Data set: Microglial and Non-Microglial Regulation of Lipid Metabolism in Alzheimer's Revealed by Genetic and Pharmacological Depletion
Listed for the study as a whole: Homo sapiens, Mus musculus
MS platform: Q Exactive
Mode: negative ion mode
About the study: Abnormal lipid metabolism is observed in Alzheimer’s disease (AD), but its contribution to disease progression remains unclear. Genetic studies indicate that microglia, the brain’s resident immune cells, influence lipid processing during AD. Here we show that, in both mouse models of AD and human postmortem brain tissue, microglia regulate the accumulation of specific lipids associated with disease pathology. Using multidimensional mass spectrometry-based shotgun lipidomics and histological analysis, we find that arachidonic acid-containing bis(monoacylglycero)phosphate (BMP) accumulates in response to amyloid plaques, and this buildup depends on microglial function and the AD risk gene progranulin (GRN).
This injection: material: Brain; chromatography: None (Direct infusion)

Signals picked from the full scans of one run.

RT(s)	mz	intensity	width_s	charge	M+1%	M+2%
122	597.426	1.7e4	2	-	-	-
123	590.498	1.8e4	4	-	-	-
123	676.946	1.7e4	5	-	-	-
123	702.468	1.5e4	8	-	-	-
124	848.650	4.3e4	2	-	-	-
124	976.925	3.1e4	4	-	-	-
124	526.954	2.2e4	8	-	-	-
124	535.230	1.4e4	4	-	-	-
126	810.539	2.7e4	5	-	-	-
126	946.577	1.9e4	4	-	-	-
126	838.536	1.6e4	4	-	-	-
126	904.443	1.6e4	6	-	-	-
126	906.593	1.4e4	5	-	-	-
127	926.517	1.5e4	7	-	-	-
127	740.424	1.5e4	3	-	-	-
127	832.541	8.7e3	4	-	-	-
128	862.632	9.6e4	2	-	-	-
128	749.529	7.0e4	4	-	-	-
128	934.938	4.5e4	3	-	-	-
128	738.387	3.5e4	4	-	-	-
128	659.517	2.2e4	5	-	-	-
128	725.935	2.0e4	5	-	-	-
128	876.483	1.8e4	11	-	-	-
128	904.513	1.4e4	4	-	-	-
128	509.213	1.1e4	4	-	-	-
128	814.550	4.2e4	2	-	-	-
128	834.576	1.4e4	5	-	-	-
128	846.477	9.9e3	5	-	-	-
131	524.296	1.9e4	16	-	-	-
132	744.552	1.3e5	9	-	-	-
132	848.493	1.3e5	10	1	56	-
132	782.486	1.2e5	9	-	-	-
132	818.484	1.2e5	10	1	51	-
132	766.393	1.1e5	9	-	-	-
132	682.587	8.4e4	13	1	44	30
132	863.635	7.5e4	13	-	-	-
132	763.549	6.7e4	13	1	60	-
132	880.532	6.2e4	10	1	50	-
132	892.577	5.6e4	10	1	71	51
132	767.517	5.6e4	4	-	-	-
132	886.603	5.1e4	13	1	63	-
132	830.543	4.8e4	9	-	-	-
132	756.588	4.7e4	13	-	-	-
132	902.598	4.4e4	13	-	-	-
132	629.544	3.3e4	13	-	-	-
132	850.519	3.0e4	7	-	-	-
132	793.556	2.9e4	3	-	-	-
132	830.482	2.4e4	5	-	-	-
132	718.534	1.9e4	5	-	-	-
132	884.444	1.8e4	15	-	-	-
132	742.535	1.3e5	9	1	40	-
132	764.518	1.3e5	4	-	-	-
132	806.587	1.2e5	10	1	55	29
132	824.495	1.2e5	9	1	49	-
132	832.604	1.2e5	9	1	47	-
132	762.562	1.1e5	10	1	50	36
132	904.614	1.1e5	10	1	54	-
132	681.471	1.1e5	13	1	36	29
132	784.501	1.1e5	10	1	52	-
132	524.275	1.0e5	12	1	25	-
132	777.561	1.0e5	4	-	-	-
132	736.502	9.8e4	13	-	-	-
132	736.390	9.6e4	5	1	41	-
132	764.533	9.5e4	12	-	-	-
132	762.518	9.3e4	3	1	35	-
132	760.510	9.3e4	4	-	-	-
132	780.527	9.1e4	9	1	52	41
132	657.520	8.3e4	12	1	46	-
132	830.519	8.2e4	9	-	-	-
132	808.500	7.8e4	13	1	83	-
132	629.488	7.6e4	4	1	49	-
132	631.504	7.6e4	6	-	-	-
132	752.497	7.6e4	12	1	52	25
132	758.485	7.5e4	9	1	48	-
132	779.575	7.3e4	12	-	-	-
132	729.560	7.3e4	13	-	-	-
132	793.595	7.2e4	6	-	-	-
132	866.542	7.1e4	4	1	50	-
132	544.314	6.7e4	12	1	35	39
132	816.572	6.7e4	9	1	48	-
132	754.571	6.6e4	7	1	42	-
132	819.628	6.5e4	13	-	-	-
132	814.549	6.4e4	7	-	-	-
132	530.299	5.9e4	3	-	-	-
132	500.960	5.5e4	3	-	-	-
132	854.516	5.4e4	4	-	-	-
132	858.618	5.1e4	4	-	-	-
132	843.528	5.1e4	4	1	59	-
132	823.523	5.0e4	4	1	32	-
132	804.468	4.9e4	12	1	38	-
132	509.374	4.8e4	3	-	-	-
132	816.608	4.5e4	4	-	-	-
132	846.498	4.4e4	10	-	-	-
132	842.622	4.3e4	5	1	62	-
132	720.936	4.3e4	6	-	-	-
132	851.635	4.3e4	12	-	-	-
132	627.376	4.2e4	5	-	-	-
132	934.938	4.1e4	4	-	-	-
132	709.454	4.0e4	3	-	-	-
132	737.486	4.0e4	4	-	-	-
